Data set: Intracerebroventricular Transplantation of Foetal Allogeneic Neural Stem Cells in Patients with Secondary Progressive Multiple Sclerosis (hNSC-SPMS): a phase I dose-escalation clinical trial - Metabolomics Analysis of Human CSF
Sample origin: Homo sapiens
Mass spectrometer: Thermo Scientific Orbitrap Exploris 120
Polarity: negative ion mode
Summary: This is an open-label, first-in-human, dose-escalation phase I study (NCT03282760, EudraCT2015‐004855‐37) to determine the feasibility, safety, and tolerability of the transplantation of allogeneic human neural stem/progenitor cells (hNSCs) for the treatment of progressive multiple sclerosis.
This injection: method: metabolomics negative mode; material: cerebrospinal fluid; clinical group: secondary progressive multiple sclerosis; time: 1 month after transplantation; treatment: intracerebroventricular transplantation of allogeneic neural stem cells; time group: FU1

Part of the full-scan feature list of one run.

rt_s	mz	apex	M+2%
133	761.1495	7.1e4	-
133	613.5604	6.0e4	-
134	431.0326	1.2e6	-
134	391.0194	1.1e6	-
134	283.1551	8.1e5	-
134	517.0461	8.0e5	57
134	241.1809	6.0e5	-
134	463.0589	4.9e5	-
134	544.0652	3.3e5	-
134	279.1966	2.2e5	-
134	377.0037	2.1e5	-
134	361.2781	2.0e5	-
134	318.9799	1.7e5	-
134	474.3882	1.6e5	-
134	94.9251	1.3e5	-
134	470.2863	1.2e5	-
134	155.8657	1.1e5	-
134	304.9642	1.1e5	-
134	502.4195	9.6e4	-
134	311.2228	9.1e5	-
134	136.8917	7.5e5	-
134	449.2944	6.2e5	-
134	391.0911	3.2e5	-
134	385.2597	2.8e5	-
134	701.5939	1.9e5	-
134	378.2940	1.6e5	-
134	284.9743	1.5e5	-
134	393.1046	1.5e5	-
134	226.8011	1.0e5	-
134	335.1174	9.3e4	-
134	225.0076	1.0e6	-
134	240.0228	9.4e5	-
134	405.2857	7.8e5	-
134	520.3934	3.2e5	-
134	65.0145	2.9e5	-
134	331.0505	2.4e5	-
134	381.2411	2.4e5	-
134	125.8990	2.0e5	-
134	226.0072	1.7e5	-
134	160.9355	1.6e5	-
134	149.9447	1.2e5	-
134	223.0824	8.7e4	-
134	217.8539	7.9e4	-
134	417.3406	1.1e6	-
134	563.3806	8.9e5	-
134	225.1496	6.8e5	-
134	83.0502	6.5e5	-
134	435.0819	5.7e5	-
134	449.0979	3.2e5	-
134	224.8035	2.0e5	-
134	404.2921	1.6e5	-
134	397.2544	1.5e5	-
134	256.8463	1.2e5	-
134	397.2357	1.0e5	-
135	389.0767	1.3e6	-
135	392.3094	7.0e5	-
135	183.1390	5.4e5	-
135	669.1749	5.1e5	-
135	473.3849	4.8e5	-
135	465.3073	3.6e5	-
135	804.1067	3.3e5	-
135	259.1190	3.0e5	-
135	426.1874	2.8e5	-
135	536.3809	2.7e5	-
135	368.2656	2.6e5	-
135	593.3731	2.4e5	-
135	201.9061	1.8e5	-
135	451.2914	1.8e5	-
135	806.1041	1.7e5	-
135	589.3364	1.6e5	-
135	519.1035	1.3e5	-
135	930.1334	1.2e5	-
135	358.0132	8.2e4	-
135	469.1030	8.2e4	-
135	859.0909	8.0e4	-
135	243.1966	8.9e5	-
135	451.0226	5.4e5	-
135	449.0606	4.3e5	-
135	68.9958	2.0e5	-
135	441.2631	1.8e5	-
135	376.0234	6.1e5	-
135	317.0556	1.1e6	-
135	379.2160	7.4e5	-
135	301.0411	7.3e5	-
135	528.0705	5.7e5	-
135	161.9136	4.0e5	-
135	435.0456	3.9e5	-
135	275.0364	3.5e5	-
135	575.0703	3.2e5	-
136	433.0665	1.2e6	-
136	485.0201	1.2e6	-
136	123.9021	8.0e5	-
136	446.2421	6.1e5	-
136	120.0315	5.5e5	-
136	125.9001	4.3e5	-
136	312.1722	3.7e5	-
136	92.9280	3.5e5	-
136	119.9470	3.0e5	-
136	465.0746	2.3e5	-
136	343.1709	9.8e5	-
136	444.2453	6.5e5	-
136	302.9850	5.5e5	-
136	587.3392	5.4e5	-
136	525.2013	5.1e5	-
136	929.1323	4.8e5	-
136	931.1312	3.9e5	-
136	326.1877	3.2e5	-
136	408.2689	3.2e5	-
136	420.1531	3.2e5	-
136	515.0670	2.1e5	-
136	432.0323	5.2e5	-
137	339.1999	6.4e5	-
137	443.1415	2.4e5	-
137	392.3171	2.2e5	-
137	393.0701	1.3e6	-
137	471.0797	1.3e6	-
137	743.1393	8.4e5	-
137	226.9868	8.0e5	-
137	479.1084	4.1e5	-
137	221.8005	1.7e5	-
137	127.8973	1.5e5	-
137	453.0905	1.2e6	-
137	507.0124	1.0e6	-
137	581.1038	8.3e5	-
137	503.0693	6.2e5	-
137	531.1008	5.0e5	-
137	509.0095	4.4e5	-
137	216.8538	3.4e5	-
137	587.2206	2.9e5	-
137	515.1813	2.5e5	-
137	116.9725	2.4e5	-
137	540.0929	1.9e5	-
137	147.9589	1.5e5	-
137	256.8464	1.3e5	-
137	747.1176	1.1e5	-
137	505.0517	4.9e5	-
137	391.0196	2.3e5	-
137	277.0334	1.8e5	-
138	409.0221	9.3e5	-
138	271.2278	7.1e5	-
138	419.0507	7.0e5	-
138	595.1015	6.8e5	39
138	523.0621	6.6e5	-
138	282.9951	5.4e5	-
138	731.1399	2.8e5	-
138	629.1443	2.4e5	-
138	285.0652	2.3e5	-
138	277.1844	1.6e5	-
138	387.0972	9.1e5	-
138	301.0058	8.1e5	-
138	357.0138	6.1e5	-
138	242.0385	4.5e5	-
138	167.0201	3.8e5	-
138	201.9061	2.0e5	-
138	255.1966	1.6e5	-
138	379.2162	1.5e5	-
138	353.0489	1.3e6	-
138	463.0953	9.5e5	-
138	356.0842	8.0e5	-
138	526.0910	7.2e5	-
138	376.0740	4.9e5	-
138	745.1182	2.3e5	-
138	418.3442	2.2e5	-
138	283.0495	2.2e5	-
138	393.1046	1.9e5	-
138	613.0760	1.7e5	-
138	715.1259	1.6e5	-
138	846.6222	9.7e4	-
138	688.1444	1.3e6	35
138	463.0590	6.8e5	29
138	595.1196	6.4e5	21
138	662.0559	6.3e5	30
138	593.1224	5.4e5	-
138	512.0389	3.8e5	-
138	943.1844	2.7e5	-
138	454.2740	2.6e5	-
138	112.9551	2.2e5	-
138	488.0170	2.1e5	-
138	526.2027	1.6e5	-
138	84.9512	1.5e5	-
138	954.1226	1.3e5	-
138	224.8035	1.2e5	-
138	535.4129	1.1e5	-
139	729.1415	6.1e5	-
139	366.1635	1.7e5	-
139	713.0143	1.0e5	-
139	419.0507	1.3e6	-
139	125.9003	3.2e5	-
139	706.0977	2.1e5	-
139	671.1186	1.9e5	-
139	397.2544	1.0e5	-
139	403.3248	9.1e4	-
139	269.2122	5.2e5	-
139	655.0687	8.5e4	-
139	343.2674	8.2e4	-
139	497.0928	1.5e5	-
140	501.0688	1.1e6	-
140	445.0847	1.0e6	-
140	463.0955	6.7e5	-
140	526.0910	6.0e5	-
140	669.1206	5.1e5	-
140	705.0976	3.7e5	-
140	68.9958	3.6e5	-
140	707.0944	2.8e5	-
140	447.0814	1.7e5	-
140	946.1829	1.6e5	-
140	401.1407	1.4e5	-
140	732.1164	1.4e5	-
140	293.1793	1.2e5	-
140	503.1627	9.1e4	-
140	793.1678	8.7e4	-
140	527.4503	8.1e4	-
140	146.0346	7.0e4	-
140	221.1547	3.0e5	-
140	197.1547	2.8e5	-
140	333.1380	2.2e5	-
140	429.3011	2.0e5	-
140	930.1334	1.9e5	-
140	329.2882	1.9e5	-
140	653.0475	1.7e5	-
140	403.2702	1.6e5	-
140	535.4026	1.6e5	-
140	479.1181	1.5e5	-
140	358.9933	1.5e5	-
140	520.3935	1.5e5	-
140	393.1595	1.4e5	-
140	427.1821	1.3e5	-
140	957.1509	1.3e5	-
140	381.1953	9.8e4	-
140	298.1564	9.1e4	-
140	495.3177	9.1e4	-
140	255.0878	8.4e4	-
140	160.9358	6.4e4	-
140	515.4501	5.8e5	-
140	248.0799	5.3e5	-
140	932.1307	1.9e5	-
140	367.2226	1.7e5	-
140	561.0180	1.6e5	-
140	805.1052	1.4e5	-
140	525.0413	1.2e5	-
140	465.0382	1.1e5	-
140	266.1514	1.1e5	-
140	421.2991	1.0e5	-
141	559.2073	1.7e5	-
141	340.2032	1.5e5	-
141	180.0336	1.5e5	-
141	147.9466	1.2e5	-
141	474.3881	9.8e4	-
141	404.2923	9.7e4	-
141	393.2960	8.8e4	-
141	417.2679	8.1e4	-
141	485.0200	1.3e6	53
141	509.0644	1.1e6	-
141	333.2284	9.8e5	-
141	507.0308	6.1e5	-
141	589.3364	1.7e5	-
141	956.1508	9.4e4	-
141	269.2486	8.8e4	-
141	291.2002	8.6e4	-
141	485.2713	8.2e4	-
141	413.0154	8.9e5	-
141	436.0409	7.7e5	-
141	357.0134	5.8e5	-
141	377.0389	5.1e5	-
141	512.3620	2.0e5	-
141	581.0496	1.3e5	-
141	344.1748	1.1e5	-
141	417.1719	9.4e4	-
141	789.1442	8.4e4	-
141	551.3625	8.2e4	-
141	822.1169	7.8e4	-
141	377.0213	7.2e4	-
141	443.1957	7.0e4	-
141	95.9523	6.9e4	-
141	223.0824	6.4e4	-
141	439.0689	4.5e5	-
141	803.1602	1.3e5	-
141	804.1609	1.3e5	-
141	670.1753	1.2e5	-
141	411.2338	8.8e4	-
141	381.2595	7.0e4	-
142	389.0402	4.6e5	-
142	806.1350	4.4e5	46
142	515.0671	3.6e5	-
142	517.0638	1.7e5	-
142	101.0244	1.7e5	-
142	491.3594	1.5e5	-
142	659.5472	1.2e5	-
142	515.4501	7.3e5	-
142	886.6081	4.5e5	-
142	94.9808	1.9e5	-
142	593.4274	1.9e5	-
142	87.0088	1.9e5	-
142	860.5922	1.2e5	-
142	257.2123	1.1e5	-
142	669.2988	1.0e5	-
142	653.0891	8.2e4	-
142	523.0622	1.3e6	27
142	645.1304	5.9e5	70
142	559.0388	4.8e5	46
142	586.0580	2.5e5	-
142	672.1493	2.1e5	-
142	392.3172	1.1e5	-
142	537.3835	9.5e4	-
142	613.5596	9.0e4	-
142	65.0145	4.5e5	-
142	493.0333	1.6e5	-
142	881.0830	9.7e4	-
142	348.2032	9.3e4	-
142	135.0425	7.7e4	-
143	635.0370	9.6e5	67
143	519.1037	9.0e5	23
143	599.0603	8.1e5	29
143	662.0559	3.7e5	-
143	659.0815	1.9e5	-
143	199.1703	1.6e5	-
143	677.5496	1.4e5	-
143	579.1248	1.3e5	-
143	614.3581	1.2e5	-
143	639.0327	1.1e5	-
143	417.2680	7.1e4	-
143	179.0350	6.6e4	-
143	451.2914	5.9e4	-
143	126.9050	6.1e5	-
143	419.3019	3.0e5	-
143	441.0654	2.7e5	-
143	155.0018	4.5e5	-
143	297.2436	2.7e5	-
143	129.0557	1.5e5	-
144	118.9269	1.1e6	-
144	211.0463	1.0e6	-
144	169.0344	8.8e5	-
144	359.0474	8.5e5	-
144	239.0774	8.4e5	-
144	389.0937	7.4e5	-
144	247.0439	7.4e5	-
144	297.1531	6.1e5	-
144	300.0258	6.1e5	-
144	282.9952	4.5e5	-
144	167.0202	3.4e5	-
144	82.9541	3.3e5	-
144	611.3291	2.8e5	-
144	509.2610	2.3e5	-
144	651.0862	2.3e5	-
144	121.0295	2.3e5	-
144	669.1748	2.2e5	-
144	169.8337	1.9e5	-
144	156.9445	1.8e5	-
144	163.0401	1.7e5	-
144	341.1964	1.6e5	-
144	595.1018	8.0e5	33
144	611.3835	3.1e5	-
144	99.9257	3.0e5	-
144	821.1163	2.4e5	-
144	160.0378	2.0e5	-
144	612.3313	1.9e5	-
144	138.8601	1.7e5	-
144	88.0040	1.7e5	-
144	563.2486	2.6e5	-
144	285.2437	2.3e5	-
144	702.5975	1.2e5	-
144	417.2858	3.1e5	-
144	859.0912	3.0e5	-
145	228.9661	1.2e6	-
145	523.1163	1.2e6	-
145	445.0846	1.0e6	-
145	302.0050	8.8e5	-
145	389.2922	4.1e5	-
145	93.0205	1.9e5	-
145	321.0628	1.4e5	-
145	453.0372	5.4e5	-
145	467.0538	2.6e5	-
145	581.1040	1.3e6	27
145	539.0936	1.0e6	27
145	638.0342	1.0e6	-
145	92.0216	6.6e5	-
145	531.0465	5.9e5	-
145	662.0559	5.8e5	-
145	663.0565	4.6e5	-
145	305.9638	4.2e5	-
145	786.0545	1.7e5	-
145	66.0098	1.6e5	-
145	225.0316	1.5e5	-
146	726.1787	3.2e5	-
146	549.2896	2.4e5	-
146	405.3042	2.2e5	-
146	594.3758	1.6e5	-
146	787.0514	2.1e5	-
146	168.0373	8.6e5	-
146	745.1183	6.9e5	37
146	505.0515	6.4e5	-
146	93.0013	3.0e5	-
146	247.0439	2.5e5	-
146	773.2045	1.5e5	-
147	74.9907	1.2e6	-
147	92.0216	1.2e6	-
147	250.1448	1.2e6	-
147	409.2725	1.1e6	-
147	205.1598	1.1e6	-
147	317.0723	8.0e5	-
